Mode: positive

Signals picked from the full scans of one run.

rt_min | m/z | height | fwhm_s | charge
0.70 | 128.022 | 1.4e2 | 5 | -
0.71 | 110.001 | 8.3e2 | 3 | -
0.71 | 182.957 | 5.8e2 | 3 | -
0.71 | 640.829 | 5.3e2 | 4 | -
0.71 | 638.831 | 4.6e2 | 3 | -
0.71 | 200.966 | 4.1e2 | 4 | -
0.71 | 639.829 | 3.7e2 | 4 | -
0.71 | 112.008 | 3.7e2 | 5 | -
0.71 | 641.827 | 3.6e2 | 5 | -
0.71 | 111.011 | 3.5e2 | 5 | -
0.71 | 642.826 | 3.2e2 | 3 | -
0.71 | 382.903 | 2.9e2 | 4 | -
0.71 | 671.780 | 2.9e2 | 3 | -
0.71 | 384.902 | 2.4e2 | 3 | -
0.71 | 670.782 | 2.2e2 | 4 | -
0.71 | 413.858 | 2.2e2 | 4 | -
0.71 | 672.780 | 2.1e2 | 3 | 1
0.71 | 183.960 | 1.9e2 | 4 | -
0.71 | 643.816 | 1.7e2 | 3 | -
0.71 | 202.965 | 1.6e2 | 4 | -
0.71 | 201.969 | 1.5e2 | 4 | -
0.71 | 151.035 | 1.5e2 | 4 | -
0.71 | 414.861 | 1.2e2 | 3 | -
0.71 | 270.933 | 1.1e2 | 4 | -
0.71 | 269.939 | 1.0e2 | 4 | -
0.71 | 613.831 | 9.9e1 | 3 | -
0.71 | 527.849 | 9.2e1 | 3 | -
0.71 | 441.847 | 8.9e1 | 4 | -
0.72 | 213.909 | 3.2e2 | 4 | -
0.72 | 669.780 | 2.8e2 | 4 | -
0.72 | 254.931 | 2.7e2 | 3 | -
0.72 | 140.963 | 2.5e2 | 5 | -
0.72 | 225.979 | 2.4e2 | 4 | -
0.72 | 224.983 | 2.2e2 | 4 | -
0.72 | 114.991 | 2.0e2 | 5 | -
0.72 | 385.895 | 1.2e2 | 4 | -
0.72 | 410.895 | 1.2e2 | 3 | -
0.72 | 299.888 | 1.2e2 | 5 | -
0.72 | 214.910 | 8.7e1 | 4 | -
0.73 | 184.959 | 2.0e2 | 4 | -
0.73 | 415.850 | 1.2e2 | 4 | -
0.73 | 112.971 | 1.0e2 | 5 | -
0.73 | 526.864 | 1.0e2 | 4 | -
0.74 | 268.936 | 2.0e2 | 4 | -
0.77 | 526.719 | 2.9e2 | 3 | -
0.77 | 528.717 | 1.5e2 | 3 | -
0.78 | 542.688 | 5.1e2 | 3 | -
0.78 | 458.738 | 4.6e2 | 3 | -
0.78 | 274.861 | 3.3e2 | 3 | -
0.78 | 442.768 | 2.2e2 | 3 | -
0.78 | 460.738 | 2.0e2 | 3 | -
0.78 | 190.908 | 1.2e2 | 3 | -
0.79 | 718.550 | 2.2e2 | 3 | -
0.79 | 550.642 | 1.3e2 | 2 | -
0.79 | 618.628 | 1.2e2 | 2 | -
0.79 | 290.831 | 2.4e3 | 3 | -
0.79 | 206.875 | 1.5e3 | 2 | -
0.79 | 122.925 | 1.0e3 | 4 | -
0.79 | 292.833 | 7.9e2 | 3 | -
0.79 | 632.601 | 3.1e2 | 2 | -
0.79 | 124.926 | 2.0e2 | 3 | -
0.79 | 792.491 | 1.3e2 | 2 | -
0.79 | 294.832 | 1.1e2 | 3 | -
0.79 | 794.515 | 1.1e2 | 3 | -
0.79 | 890.420 | 1.0e2 | 2 | -
0.80 | 622.585 | 1.3e2 | 2 | -
0.80 | 624.586 | 1.3e2 | 2 | -
0.81 | 208.967 | 1.2e3 | 3 | -
0.83 | 185.029 | 6.4e2 | 2 | -
0.83 | 171.015 | 3.9e2 | 2 | -
0.83 | 175.115 | 2.8e2 | 2 | -
0.83 | 105.115 | 1.2e2 | 2 | -
0.83 | 348.759 | 9.5e1 | 5 | -
0.84 | 174.891 | 1.9e2 | 5 | -
0.84 | 184.070 | 1.6e2 | 2 | -
0.84 | 305.118 | 9.6e1 | 4 | -
0.85 | 258.098 | 1.7e2 | 3 | -
0.85 | 148.055 | 6.7e2 | 3 | -
0.85 | 147.075 | 4.0e2 | 4 | -
0.86 | 130.048 | 4.9e2 | 5 | -
0.86 | 215.011 | 2.6e2 | 4 | -
0.86 | 104.074 | 2.0e2 | 2 | -
0.86 | 102.059 | 1.9e2 | 4 | -
0.87 | 219.019 | 1.9e2 | 4 | -
0.89 | 455.083 | 9.4e2 | 3 | -
0.90 | 138.054 | 3.6e2 | 3 | -
0.90 | 516.968 | 1.6e2 | 2 | -
0.90 | 294.054 | 1.5e2 | 2 | -
0.91 | 489.158 | 2.4e2 | 3 | -
0.91 | 247.036 | 1.1e2 | 4 | -
0.92 | 543.088 | 8.3e2 | 3 | -
0.92 | 490.143 | 3.6e2 | 4 | -
0.92 | 1407.288 | 1.3e2 | 2 | -
0.92 | 161.092 | 1.2e2 | 3 | -
0.92 | 145.049 | 1.0e2 | 4 | -
0.92 | 867.177 | 8.9e1 | 2 | -
0.93 | 335.046 | 4.6e2 | 2 | -
0.93 | 276.106 | 3.9e2 | 2 | -
0.93 | 325.092 | 3.7e2 | 2 | -
0.93 | 116.070 | 3.3e2 | 3 | -
0.93 | 349.054 | 1.9e2 | 3 | -
0.93 | 503.174 | 1.9e2 | 2 | -
0.93 | 277.096 | 1.8e2 | 3 | -
0.93 | 123.057 | 1.7e2 | 2 | -
0.93 | 484.081 | 1.5e2 | 4 | -
0.93 | 545.095 | 1.1e2 | 3 | -
0.93 | 217.123 | 8.6e1 | 2 | -
0.94 | 381.037 | 3.6e3 | 3 | -
0.94 | 382.052 | 1.2e3 | 4 | -
0.94 | 383.054 | 9.8e2 | 5 | -
0.94 | 365.082 | 5.8e2 | 4 | 1
0.94 | 723.132 | 5.0e2 | 3 | -
0.94 | 643.118 | 1.7e2 | 3 | -
0.95 | 263.003 | 6.6e2 | 9 | -
0.95 | 613.109 | 1.9e2 | 3 | 1
0.95 | 307.065 | 1.0e2 | 4 | -
0.96 | 460.170 | 3.6e2 | 3 | -
0.96 | 118.087 | 3.6e2 | 4 | 1
0.96 | 859.046 | 1.2e2 | 9 | -
0.97 | 277.021 | 2.2e2 | 8 | -
0.97 | 516.967 | 1.9e2 | 8 | -
0.98 | 242.978 | 6.3e2 | 2 | -
0.98 | 623.010 | 1.5e2 | 3 | -
0.99 | 280.936 | 1.6e2 | 4 | -
1.32 | 118.087 | 3.1e2 | 3 | -
1.33 | 348.046 | 1.2e3 | 3 | 1
1.33 | 484.085 | 2.1e2 | 2 | -
1.33 | 277.020 | 1.5e2 | 4 | -
1.33 | 364.049 | 1.3e2 | 3 | -
1.34 | 364.041 | 1.2e2 | 3 | -
1.43 | 150.058 | 1.8e2 | 6 | -
1.43 | 133.034 | 1.2e2 | 6 | -
1.49 | 242.981 | 3.0e2 | 4 | -
1.49 | 169.010 | 2.6e2 | 4 | 1
1.51 | 393.960 | 3.3e2 | 5 | 1
1.51 | 438.950 | 3.1e2 | 5 | -
1.51 | 437.945 | 3.1e2 | 5 | -
1.51 | 139.003 | 3.0e2 | 5 | 1
1.51 | 230.983 | 1.1e2 | 5 | 1
1.51 | 157.013 | 9.2e1 | 5 | -
1.52 | 129.019 | 3.4e2 | 5 | -
1.52 | 438.953 | 2.7e2 | 5 | 1
1.52 | 408.996 | 1.4e2 | 5 | 1
1.52 | 111.011 | 1.1e2 | 5 | -
1.52 | 215.013 | 8.8e1 | 4 | -
1.53 | 337.070 | 3.0e2 | 3 | 2
1.77 | 123.045 | 3.4e2 | 14 | 1
1.80 | 322.066 | 4.9e2 | 4 | 2
1.81 | 643.118 | 5.0e2 | 3 | -
1.81 | 330.043 | 1.4e2 | 4 | 1
1.81 | 514.092 | 1.4e2 | 3 | -
1.81 | 130.052 | 9.4e1 | 4 | -
1.84 | 332.115 | 2.9e2 | 3 | 1
1.84 | 229.147 | 8.8e1 | 6 | -
1.87 | 166.058 | 8.6e1 | 5 | -
1.88 | 613.110 | 9.5e2 | 4 | 1
1.88 | 182.073 | 7.5e2 | 5 | -
1.88 | 307.062 | 6.0e2 | 5 | 2
1.88 | 165.050 | 5.5e2 | 11 | -
1.88 | 136.075 | 3.2e2 | 4 | 1
1.88 | 484.080 | 2.2e2 | 2 | -
1.88 | 308.069 | 1.6e2 | 4 | -
1.88 | 183.081 | 1.4e2 | 5 | -
1.88 | 147.046 | 1.2e2 | 4 | -
1.89 | 355.055 | 1.2e2 | 5 | 1
1.89 | 269.150 | 9.1e1 | 4 | -
1.89 | 101.026 | 1.9e2 | 5 | -
1.89 | 346.035 | 1.7e2 | 3 | -
1.95 | 348.053 | 2.9e2 | 5 | -
1.95 | 348.049 | 3.1e2 | 5 | -
1.95 | 133.106 | 8.6e1 | 3 | -
1.97 | 269.099 | 3.5e2 | 4 | 1
1.98 | 268.081 | 1.4e3 | 2 | -
1.98 | 269.096 | 3.9e2 | 4 | 1
1.98 | 136.062 | 3.0e2 | 4 | 1
2.05 | 132.095 | 6.7e2 | 2 | -
2.05 | 152.057 | 1.4e2 | 3 | -
2.05 | 133.108 | 1.2e2 | 4 | -
2.11 | 346.094 | 1.4e2 | 3 | -
2.12 | 334.142 | 1.3e2 | 4 | 1
2.16 | 229.147 | 1.3e2 | 3 | -
2.18 | 261.137 | 1.2e2 | 3 | 1
2.45 | 247.120 | 1.5e2 | 2 | -
2.55 | 167.088 | 3.1e2 | 3 | -
2.55 | 121.086 | 2.3e2 | 3 | -
2.55 | 131.052 | 1.2e2 | 3 | -
2.63 | 384.093 | 1.7e2 | 4 | -
2.70 | 308.076 | 1.6e2 | 4 | -
2.71 | 220.109 | 5.3e2 | 3 | -
2.71 | 404.125 | 1.9e2 | 7 | 1
2.72 | 219.126 | 2.4e2 | 3 | -
2.85 | 203.134 | 1.5e2 | 3 | -
2.85 | 233.143 | 1.3e2 | 3 | -
2.92 | 474.140 | 7.4e2 | 4 | 1
2.93 | 319.120 | 8.6e1 | 3 | -
3.04 | 298.084 | 9.0e1 | 5 | 1
3.05 | 501.092 | 1.9e2 | 3 | -
3.08 | 231.164 | 1.1e2 | 4 | -
3.10 | 235.136 | 3.1e2 | 4 | -
3.10 | 229.148 | 1.0e2 | 9 | -
3.15 | 448.163 | 8.2e2 | 3 | 1
3.20 | 205.088 | 6.2e2 | 2 | -
3.20 | 189.067 | 2.6e2 | 3 | -
3.26 | 561.200 | 3.7e2 | 3 | -
3.30 | 420.117 | 9.8e1 | 6 | -
3.35 | 231.162 | 2.8e2 | 4 | -
3.46 | 787.169 | 1.2e2 | 3 | -
3.51 | 611.113 | 2.5e2 | 3 | 1
3.56 | 279.128 | 1.4e2 | 3 | -
3.60 | 582.109 | 3.1e3 | 3 | 1
3.60 | 1161.179 | 4.9e2 | 3 | 1
3.60 | 563.099 | 1.9e2 | 3 | -
3.60 | 1741.255 | 1.2e2 | 2 | -
3.60 | 1215.092 | 1.1e2 | 3 | 1
3.60 | 1743.260 | 8.8e1 | 2 | -
3.61 | 579.090 | 1.4e2 | 3 | -
3.62 | 438.158 | 1.9e2 | 4 | -
3.64 | 177.051 | 1.6e2 | 4 | -
3.66 | 449.081 | 2.0e2 | 4 | 1
3.66 | 467.089 | 1.6e2 | 4 | -
3.73 | 437.172 | 9.0e1 | 3 | -
3.76 | 408.153 | 3.7e2 | 3 | -
3.78 | 595.118 | 3.7e2 | 3 | 1
3.78 | 265.145 | 1.0e2 | 3 | -
3.81 | 582.110 | 3.4e3 | 6 | 1
3.81 | 580.095 | 2.4e2 | 7 | -
3.81 | 1741.273 | 1.6e2 | 6 | 1
3.81 | 1215.098 | 1.1e2 | 6 | 1
3.81 | 579.094 | 1.4e2 | 5 | -
3.82 | 406.141 | 1.5e2 | 9 | 1
3.83 | 727.147 | 1.1e2 | 4 | -
3.85 | 408.155 | 4.6e2 | 4 | 1
3.85 | 608.058 | 9.8e1 | 5 | -
3.86 | 1161.187 | 4.4e2 | 6 | 1
3.86 | 563.095 | 3.1e2 | 6 | -
3.86 | 584.113 | 2.5e2 | 6 | -
3.86 | 245.176 | 1.9e2 | 4 | -
3.86 | 613.091 | 1.6e2 | 4 | 1
3.86 | 1742.272 | 1.3e2 | 3 | 1
3.86 | 1214.095 | 9.6e1 | 5 | -
3.87 | 1145.194 | 2.2e2 | 3 | 1
3.88 | 566.114 | 2.8e3 | 2 | 1
3.88 | 547.105 | 2.6e2 | 3 | -
3.89 | 547.100 | 2.4e2 | 3 | -
3.92 | 450.089 | 1.2e2 | 4 | -
3.92 | 209.149 | 1.0e2 | 2 | -
3.92 | 612.116 | 5.7e3 | 4 | 1
3.92 | 449.076 | 5.1e2 | 3 | -
3.92 | 1221.195 | 4.3e2 | 3 | 1
3.92 | 1831.295 | 2.1e2 | 2 | 1
3.92 | 615.113 | 1.9e2 | 3 | -
3.92 | 1274.100 | 1.6e2 | 3 | 1
3.93 | 610.104 | 3.4e2 | 5 | -
3.93 | 609.099 | 2.0e2 | 4 | -
3.93 | 643.101 | 1.8e2 | 4 | 1
3.93 | 664.017 | 1.6e2 | 4 | -
3.94 | 610.100 | 2.9e2 | 4 | -
3.94 | 665.028 | 1.5e2 | 4 | 1
3.94 | 633.086 | 9.1e1 | 4 | -
3.97 | 422.135 | 1.6e2 | 5 | -
3.98 | 291.162 | 1.2e2 | 3 | -
4.00 | 595.119 | 7.4e2 | 3 | 1
4.00 | 582.105 | 1.1e2 | 5 | -
4.04 | 652.752 | 1.7e2 | 3 | 2
4.06 | 566.114 | 2.6e3 | 3 | 1
4.06 | 245.178 | 2.8e2 | 3 | -
4.06 | 547.106 | 1.9e2 | 3 | -
4.06 | 587.090 | 9.0e1 | 3 | -
4.08 | 727.148 | 2.2e2 | 3 | -
4.08 | 340.052 | 9.9e2 | 3 | -
4.08 | 341.064 | 2.3e2 | 3 | -
4.08 | 729.982 | 2.1e2 | 4 | -
4.08 | 787.161 | 1.7e2 | 3 | 1
4.08 | 437.960 | 1.2e2 | 4 | -
4.08 | 433.993 | 9.9e1 | 4 | -
4.09 | 612.116 | 9.6e1 | 5 | -
4.11 | 610.217 | 1.2e2 | 7 | -
4.12 | 450.079 | 1.2e3 | 3 | 1
4.12 | 448.072 | 1.9e2 | 3 | -
4.14 | 773.123 | 2.3e2 | 4 | 1
4.16 | 565.085 | 6.5e3 | 2 | -
4.16 | 566.115 | 3.7e3 | 4 | 1
4.16 | 547.102 | 4.4e2 | 4 | 1
4.16 | 1129.197 | 2.1e2 | 3 | 1
4.16 | 1693.284 | 1.6e2 | 2 | -
4.16 | 1182.101 | 1.2e2 | 3 | 1
4.16 | 587.096 | 9.8e1 | 5 | -
4.26 | 237.182 | 1.0e2 | 3 | -
4.27 | 598.332 | 1.1e2 | 4 | -
4.27 | 617.100 | 1.1e2 | 5 | -
4.28 | 649.032 | 1.6e2 | 5 | 1
4.29 | 595.082 | 7.7e3 | 2 | -
4.29 | 596.122 | 5.5e3 | 4 | 1
4.29 | 433.084 | 6.6e2 | 3 | 1
4.29 | 1242.119 | 1.9e2 | 4 | 1
4.30 | 648.030 | 2.2e2 | 5 | -
4.30 | 552.271 | 1.1e2 | 3 | -
4.34 | 480.188 | 6.9e2 | 3 | 1
4.38 | 179.068 | 1.4e2 | 3 | -
4.38 | 811.045 | 1.1e2 | 4 | -
4.39 | 758.135 | 4.9e3 | 3 | 1
4.39 | 565.112 | 3.7e2 | 3 | 1
4.39 | 761.133 | 1.7e2 | 3 | -
4.39 | 1514.236 | 1.0e2 | 2 | -
4.41 | 787.137 | 7.0e3 | 4 | 1
4.41 | 626.128 | 5.8e3 | 4 | 1
4.41 | 790.145 | 2.4e2 | 4 | -
4.41 | 1302.137 | 9.8e1 | 4 | 1
4.42 | 482.204 | 4.8e2 | 3 | 1
4.42 | 463.091 | 3.4e2 | 3 | 1
4.42 | 626.909 | 1.9e2 | 2 | -
4.42 | 1411.241 | 1.4e2 | 2 | -
4.42 | 678.033 | 1.4e2 | 5 | -
4.43 | 679.041 | 1.3e2 | 4 | -
4.43 | 681.081 | 8.6e1 | 3 | -
4.44 | 647.106 | 8.9e1 | 4 | -
4.46 | 480.188 | 6.5e2 | 3 | 1
4.50 | 482.205 | 4.0e2 | 3 | 1
4.50 | 771.149 | 1.5e2 | 2 | -
4.52 | 801.157 | 1.3e2 | 4 | -
4.52 | 653.081 | 1.2e2 | 3 | -
4.52 | 683.089 | 1.1e3 | 3 | 1
4.53 | 579.124 | 1.0e2 | 4 | -
4.56 | 433.083 | 8.4e2 | 3 | 1
4.57 | 757.134 | 3.4e2 | 4 | 1
4.58 | 609.136 | 1.0e2 | 5 | -
4.59 | 787.143 | 3.2e2 | 3 | 1
4.63 | 347.151 | 1.4e2 | 3 | -
4.63 | 339.052 | 4.2e2 | 3 | -
4.64 | 311.114 | 2.2e2 | 4 | -
4.64 | 520.155 | 1.0e2 | 3 | -
4.65 | 503.154 | 9.7e2 | 3 | 1
4.65 | 341.120 | 2.6e2 | 3 | -
4.65 | 323.112 | 2.2e2 | 2 | -
4.65 | 538.187 | 1.7e2 | 3 | 1
4.65 | 669.110 | 1.5e2 | 3 | 1
4.65 | 358.122 | 9.1e1 | 2 | -
4.65 | 577.108 | 8.8e1 | 9 | -
4.66 | 757.132 | 1.0e3 | 3 | 1
4.66 | 593.108 | 2.5e2 | 4 | 1
4.68 | 787.142 | 2.6e2 | 3 | -
4.68 | 147.045 | 1.5e2 | 4 | -
4.69 | 331.137 | 1.6e2 | 3 | -
4.71 | 463.090 | 9.3e2 | 3 | 1
4.73 | 450.083 | 1.5e2 | 3 | -
4.75 | 655.138 | 8.8e1 | 4 | 1
4.76 | 479.085 | 2.1e2 | 3 | 1
4.77 | 321.046 | 2.5e2 | 3 | 1
4.85 | 802.159 | 4.4e3 | 3 | 1
4.86 | 742.141 | 2.9e3 | 3 | 1
4.86 | 493.097 | 1.0e3 | 3 | 1
4.87 | 771.118 | 1.1e4 | 2 | -
4.87 | 772.148 | 6.5e3 | 4 | 1
4.87 | 331.062 | 9.3e2 | 3 | 1
4.87 | 1541.265 | 1.2e2 | 3 | 1
4.88 | 793.123 | 1.0e2 | 5 | -
4.90 | 385.109 | 1.2e2 | 3 | -
4.91 | 655.134 | 5.7e2 | 3 | 1
4.91 | 347.058 | 1.7e2 | 3 | 1
4.92 | 301.058 | 1.1e2 | 3 | -
4.95 | 515.117 | 4.5e2 | 3 | 1
4.95 | 595.127 | 1.3e2 | 5 | -
4.95 | 207.060 | 9.5e1 | 4 | -
4.98 | 671.137 | 1.3e2 | 6 | -
5.02 | 594.222 | 1.1e2 | 10 | -
5.03 | 639.139 | 2.5e3 | 3 | 1
5.06 | 655.133 | 1.3e2 | 4 | -
5.07 | 609.134 | 2.5e2 | 3 | 1
5.09 | 347.055 | 1.2e2 | 3 | -
5.10 | 577.110 | 9.9e2 | 3 | 1
5.12 | 625.127 | 6.9e2 | 3 | -
5.12 | 447.153 | 1.0e2 | 4 | 1
5.12 | 741.140 | 1.3e3 | 3 | 1
5.13 | 595.122 | 1.2e2 | 5 | -
5.14 | 787.137 | 8.9e1 | 5 | 1
5.15 | 801.154 | 2.6e2 | 3 | -
5.17 | 771.147 | 1.1e3 | 3 | 1
5.18 | 639.144 | 1.2e2 | 4 | -
5.23 | 353.066 | 4.7e2 | 3 | 1
5.26 | 859.117 | 6.7e2 | 3 | 1
5.29 | 985.170 | 2.1e3 | 3 | 1
5.29 | 495.106 | 7.1e2 | 4 | 1
5.30 | 494.090 | 2.3e3 | 2 | -
5.30 | 522.211 | 1.5e2 | 5 | -
5.30 | 331.065 | 1.2e2 | 4 | -
5.31 | 492.095 | 1.6e2 | 4 | -
5.32 | 829.108 | 1.1e2 | 6 | -
5.33 | 463.091 | 6.2e2 | 3 | 1
5.33 | 214.175 | 2.3e2 | 3 | -
5.40 | 835.188 | 9.4e1 | 3 | -
5.46 | 659.143 | 1.5e2 | 4 | -
5.50 | 744.151 | 1.8e2 | 3 | -
5.51 | 831.154 | 6.7e2 | 3 | 1
5.51 | 493.098 | 7.9e2 | 4 | 1
5.52 | 745.137 | 2.4e2 | 3 | -
5.52 | 516.126 | 1.3e2 | 4 | -
5.53 | 719.158 | 1.7e3 | 3 | 1
5.53 | 515.116 | 5.1e2 | 3 | -
5.53 | 755.191 | 1.1e2 | 4 | -
5.54 | 689.151 | 1.1e3 | 3 | 1
